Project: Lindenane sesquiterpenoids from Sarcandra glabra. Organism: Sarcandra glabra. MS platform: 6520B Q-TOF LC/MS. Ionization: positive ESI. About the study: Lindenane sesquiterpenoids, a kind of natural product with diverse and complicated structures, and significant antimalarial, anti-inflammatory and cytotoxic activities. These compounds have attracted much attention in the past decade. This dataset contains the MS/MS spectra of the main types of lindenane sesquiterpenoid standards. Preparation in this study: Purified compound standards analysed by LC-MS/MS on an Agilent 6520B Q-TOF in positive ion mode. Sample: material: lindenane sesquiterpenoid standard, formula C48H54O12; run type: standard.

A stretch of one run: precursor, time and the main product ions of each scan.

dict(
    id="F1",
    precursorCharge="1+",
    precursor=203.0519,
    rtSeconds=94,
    peak_list=[(188.1915,18),(184.1617,12),(181.0602,12),(179.8332,12),(151.9615,11),(127.1702,13),(105.0744,17),(84.9895,41),(82.9981,100),(70.8783,13),(52.9640,16)]
)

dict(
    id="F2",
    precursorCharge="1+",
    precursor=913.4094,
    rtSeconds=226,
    peak_list=[(913.4135,100),(911.5158,5),(911.3627,30),(910.3544,5),(910.1153,2),(867.2764,6),(803.6974,3),(762.5992,2),(636.2304,3),(624.8766,2),(477.0851,5),(350.3397,4),(244.1555,3),(59.0609,46)]
)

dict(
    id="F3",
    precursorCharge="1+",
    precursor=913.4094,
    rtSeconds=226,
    peak_list=[(913.4117,46),(911.6295,3),(911.5570,6),(911.3758,24),(910.3583,7),(829.8294,3),(776.4429,3),(729.3294,3),(637.2162,2),(527.1827,3),(511.1685,3),(325.0977,3),(59.9900,4),(59.0623,100)]
)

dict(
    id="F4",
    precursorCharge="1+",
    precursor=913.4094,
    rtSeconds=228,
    peak_list=[(913.4093,100),(833.7068,1),(60.0630,1),(59.0617,15)]
)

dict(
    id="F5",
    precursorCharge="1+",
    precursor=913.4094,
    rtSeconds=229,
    peak_list=[(913.4099,26),(60.0639,4),(59.0612,100)]
)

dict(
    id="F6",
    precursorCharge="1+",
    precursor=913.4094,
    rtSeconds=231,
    peak_list=[(913.4104,100),(59.0610,17)]
)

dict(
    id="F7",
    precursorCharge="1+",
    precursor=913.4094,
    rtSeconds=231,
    peak_list=[(913.4058,29),(59.0615,100)]
)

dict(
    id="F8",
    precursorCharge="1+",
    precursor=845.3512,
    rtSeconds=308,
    peak_list=[(845.3501,100),(571.2191,1)]
)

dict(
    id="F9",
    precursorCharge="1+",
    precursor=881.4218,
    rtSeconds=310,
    peak_list=[(881.4202,100),(59.0619,4)]
)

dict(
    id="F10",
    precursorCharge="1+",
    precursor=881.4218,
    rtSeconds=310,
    peak_list=[(881.4201,100),(59.0615,70)]
)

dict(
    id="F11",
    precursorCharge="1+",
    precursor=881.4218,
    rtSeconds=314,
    peak_list=[(881.4225,100),(59.0619,5)]
)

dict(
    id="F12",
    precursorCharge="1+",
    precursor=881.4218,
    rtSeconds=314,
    peak_list=[(881.4219,100),(60.0635,1),(59.0621,67)]
)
